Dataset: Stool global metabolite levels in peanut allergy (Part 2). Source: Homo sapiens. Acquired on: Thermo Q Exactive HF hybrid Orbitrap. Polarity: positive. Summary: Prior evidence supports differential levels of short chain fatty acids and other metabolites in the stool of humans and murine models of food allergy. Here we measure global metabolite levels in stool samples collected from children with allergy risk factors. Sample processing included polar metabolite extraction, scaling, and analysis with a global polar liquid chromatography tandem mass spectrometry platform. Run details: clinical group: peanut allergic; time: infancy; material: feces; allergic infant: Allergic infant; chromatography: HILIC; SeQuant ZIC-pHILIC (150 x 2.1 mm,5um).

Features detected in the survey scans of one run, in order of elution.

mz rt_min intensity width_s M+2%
146.9808 8.38 1.4e5 11 -
529.2580 8.38 1.4e5 15 -
152.1287 8.38 1.3e5 10 -
309.1674 8.38 1.3e5 13 -
227.0784 8.38 1.0e5 12 -
371.1466 8.40 4.5e5 13 -
383.1833 8.40 3.3e5 11 -
230.1126 8.40 3.2e5 30 -
196.0713 8.40 2.1e5 18 -
183.1858 8.40 1.6e5 12 -
100.0763 8.40 1.5e5 29 -
450.2202 8.40 1.5e5 14 -
179.0431 8.40 1.3e5 7 -
316.1024 8.40 1.2e5 15 -
129.1027 8.43 7.1e5 11 -
203.1399 8.43 6.2e5 21 -
158.0583 8.43 6.1e5 13 -
353.1935 8.43 4.1e5 13 -
316.1773 8.43 3.0e5 18 -
426.1853 8.43 3.0e5 15 -
404.1661 8.43 2.9e5 13 -
163.1332 8.43 2.3e5 16 -
426.1895 8.43 2.2e5 15 -
227.1138 8.43 1.9e5 18 -
98.0607 8.43 1.8e5 8 -
229.1558 8.43 1.4e5 32 -
366.1416 8.43 1.3e5 15 -
246.1775 8.43 1.3e5 18 -
192.0326 8.43 1.3e5 7 -
82.0531 8.43 1.1e5 11 -
209.0183 8.43 1.1e5 14 -
547.2150 8.43 1.0e5 12 -
157.0255 8.46 7.8e5 9 -
157.0958 8.46 5.8e5 8 -
353.1902 8.46 5.2e5 18 -
421.1490 8.46 4.6e5 24 -
316.1739 8.46 3.6e5 16 -
399.1676 8.46 3.5e5 18 -
239.1228 8.46 3.4e5 12 -
641.2368 8.46 3.0e5 15 -
114.0667 8.46 2.8e5 15 -
168.0872 8.46 2.8e5 21 -
230.1147 8.46 2.7e5 36 -
416.1934 8.46 2.5e5 18 -
213.1237 8.46 2.4e5 34 -
144.1023 8.46 2.4e5 21 -
171.1497 8.46 2.1e5 42 -
309.1642 8.46 1.8e5 15 -
74.0972 8.46 1.8e5 46 -
156.5948 8.46 1.7e5 11 -
238.0932 8.46 1.5e5 18 -
157.0415 8.46 1.4e5 13 -
817.3112 8.46 1.4e5 12 -
90.0919 8.46 1.4e5 19 -
559.2581 8.46 1.4e5 11 -
156.0662 8.46 1.2e5 7 -
81.0536 8.46 1.2e5 18 -
237.0863 8.46 1.2e5 24 -
204.0339 8.49 4.2e5 16 -
150.0763 8.49 3.4e5 13 -
268.0893 8.49 2.2e5 13 -
100.0512 8.49 2.1e5 18 -
268.0919 8.49 2.0e5 21 -
260.0520 8.49 1.6e5 39 -
246.0388 8.49 1.5e5 15 -
97.0291 8.49 1.4e5 22 -
170.0427 8.52 5.2e5 15 -
285.1043 8.52 2.6e5 18 -
159.0669 8.52 1.8e5 19 -
817.3029 8.52 1.7e5 13 -
178.0869 8.52 1.2e5 18 -
235.0935 8.55 3.8e5 9 -
133.1059 8.55 3.8e5 11 -
204.1409 8.55 3.1e5 24 -
188.1286 8.55 2.6e5 21 -
226.1268 8.55 2.1e5 20 -
285.1072 8.55 1.7e5 21 -
408.2000 8.55 1.4e5 18 -
221.0967 8.55 1.3e5 10 -
258.1443 8.55 1.1e5 12 -
247.1047 8.55 1.1e5 19 -
246.1799 8.55 1.0e5 15 -
194.1027 8.58 4.6e5 25 -
102.0557 8.58 4.1e5 24 -
84.0451 8.58 2.8e5 24 -
98.0608 8.58 1.8e5 11 -
119.0169 8.58 1.8e5 15 -
366.1377 8.58 1.6e5 18 -
304.1198 8.58 1.4e5 15 -
178.1497 8.58 1.4e5 8 -
202.2286 8.58 1.1e5 32 -
85.0290 8.58 1.1e5 12 -
408.1954 8.58 1.1e5 17 -
96.0451 8.60 7.4e5 17 -
379.1881 8.60 5.4e5 16 -
239.1248 8.60 3.2e5 18 -
235.0921 8.60 2.6e5 15 -
236.1845 8.60 2.5e5 38 -
178.0646 8.60 2.1e5 9 -
239.1014 8.60 2.1e5 25 -
245.1597 8.60 2.1e5 17 -
136.0432 8.60 2.0e5 8 -
399.2001 8.60 1.9e5 9 -
245.1620 8.60 1.9e5 15 -
399.1960 8.60 1.8e5 17 -
119.0164 8.60 1.8e5 11 -
130.0616 8.60 1.6e5 11 -
145.0978 8.60 1.5e5 13 -
114.0557 8.60 1.4e5 11 -
127.0396 8.60 1.3e5 17 -
354.2831 8.60 1.2e5 22 -
304.1773 8.60 1.2e5 17 -
221.0917 8.60 1.1e5 12 -
455.1701 8.60 1.1e5 23 -
145.0476 8.60 1.1e5 15 -
206.1389 8.60 1.0e5 17 -
272.1228 8.60 1.0e5 21 -
156.0772 8.63 5.6e5 14 -
224.1120 8.63 4.5e5 21 -
200.1764 8.63 4.0e5 18 -
205.1182 8.63 3.6e5 13 -
130.0504 8.63 3.0e5 11 -
214.0916 8.63 2.6e5 24 -
150.0766 8.63 2.5e5 8 -
162.1128 8.63 2.5e5 18 -
277.1744 8.63 2.3e5 28 -
286.0924 8.63 1.5e5 21 -
172.0724 8.63 1.4e5 11 -
433.1522 8.63 1.3e5 11 -
97.9920 8.63 1.3e5 15 -
176.0750 8.63 1.2e5 8 -
237.0882 8.63 1.1e5 21 -
304.1234 8.63 1.1e5 18 -
147.0769 8.66 5.2e5 12 -
213.0988 8.66 4.7e5 38 -
379.1918 8.66 4.5e5 17 -
204.1391 8.66 3.2e5 17 -
277.1772 8.66 3.1e5 24 -
275.1250 8.66 2.8e5 23 -
247.0739 8.66 2.1e5 14 -
101.0717 8.66 2.0e5 13 -
231.1716 8.66 1.7e5 34 -
283.1250 8.66 1.3e5 12 -
272.1254 8.66 1.3e5 13 -
325.1596 8.66 1.2e5 11 -
216.0986 8.66 1.1e5 12 -
222.1566 8.68 4.2e5 13 -
275.1224 8.68 3.5e5 20 -
234.0761 8.68 2.6e5 34 -
247.0759 8.68 2.3e5 12 -
222.0396 8.68 2.2e5 11 -
178.1507 8.68 2.0e5 12 -
138.9738 8.68 1.9e5 10 -
304.1742 8.68 1.8e5 8 -
239.0992 8.68 1.6e5 28 -
256.1304 8.68 1.5e5 13 -
136.0434 8.68 1.3e5 6 -
197.1655 8.68 1.3e5 24 -
221.0934 8.68 1.2e5 15 -
244.1476 8.68 1.2e5 29 -
154.0980 8.68 1.1e5 15 -
236.1487 8.70 6.1e5 16 -
236.1501 8.70 5.3e5 17 -
423.2186 8.70 4.2e5 19 -
182.0678 8.70 3.0e5 16 -
307.0707 8.70 2.4e5 16 -
307.0740 8.70 2.4e5 13 -
112.0511 8.70 2.1e5 7 -
156.0729 8.70 1.9e5 6 -
264.0947 8.70 1.3e5 15 -
256.1278 8.70 1.3e5 16 -
424.2168 8.70 1.2e5 18 -
226.1172 8.70 1.0e5 14 -
158.0453 8.73 7.6e5 11 -
423.2139 8.73 5.1e5 20 -
134.0817 8.73 4.0e5 18 -
197.0539 8.73 3.3e5 9 -
358.2682 8.73 1.7e5 21 -
155.1547 8.73 1.2e5 25 -
98.0608 8.73 1.2e5 10 -
171.1133 8.76 5.3e5 36 -
449.2297 8.76 4.7e5 20 -
184.0610 8.76 2.9e5 15 -
225.6203 8.76 2.8e5 14 -
138.9742 8.76 1.7e5 7 -
231.1693 8.76 1.7e5 34 -
205.1191 8.76 1.4e5 7 -
221.1133 8.76 1.1e5 21 -
90.0921 8.76 1.1e5 25 -
149.1007 8.76 1.0e5 12 -
114.0919 8.78 5.7e5 49 -
450.2329 8.78 1.4e5 14 -
189.0738 8.80 7.6e5 11 -
213.0991 8.80 5.2e5 8 -
234.0984 8.80 2.4e5 13 -
194.1031 8.80 2.4e5 11 -
100.0399 8.80 1.0e5 12 -
160.0974 8.82 6.3e5 13 -
139.0184 8.82 4.9e5 36 -
449.2339 8.82 4.4e5 21 -
